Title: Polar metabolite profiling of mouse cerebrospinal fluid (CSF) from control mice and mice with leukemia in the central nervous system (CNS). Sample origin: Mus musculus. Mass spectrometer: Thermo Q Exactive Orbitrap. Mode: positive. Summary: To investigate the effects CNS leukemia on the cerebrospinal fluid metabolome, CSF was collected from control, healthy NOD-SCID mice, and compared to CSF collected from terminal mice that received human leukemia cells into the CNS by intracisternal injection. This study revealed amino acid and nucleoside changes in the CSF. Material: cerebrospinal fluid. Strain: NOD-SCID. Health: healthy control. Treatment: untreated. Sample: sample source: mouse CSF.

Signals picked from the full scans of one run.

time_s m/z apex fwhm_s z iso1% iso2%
1073 282.839 3.6e5 16 - - -
1073 122.077 3.5e5 27 - - -
1073 176.875 3.4e5 18 - - -
1073 243.980 2.7e5 18 - - -
1073 328.865 2.4e5 19 - - -
1073 322.831 2.3e5 19 - - -
1075 100.112 2.5e5 91 - - -
1075 251.054 2.3e5 40 - - -
1078 247.165 3.3e5 40 - - -
1082 125.071 9.6e5 63 - - -
1086 115.123 2.0e6 47 - - -
1086 87.092 9.2e5 104 - - -
1086 141.138 6.0e5 93 - - -
1086 144.138 2.5e5 91 - - -
1088 143.154 5.1e5 117 - - -
1096 104.070 1.5e6 11 - - -
1101 142.050 3.8e5 44 - - -
1111 83.060 1.3e6 13 - - -
1113 175.119 2.3e5 101 - - -
1114 115.123 1.8e6 20 - - -
1129 122.077 2.2e5 38 - - -
1140 115.123 1.7e6 18 - - -
1140 125.071 9.9e5 108 - - -
1142 83.060 1.2e6 18 - - -
1173 83.060 1.1e6 16 - - -
1173 207.073 3.2e5 100 - - -
1173 132.077 2.5e5 26 - - -
1196 83.060 1.1e6 38 - - -
1212 115.123 1.2e6 25 - - -
1221 123.085 8.8e5 11 - - -
1235 104.070 1.3e6 15 - - -
1247 104.070 1.4e6 20 - - -
1247 128.953 1.3e6 13 - - -
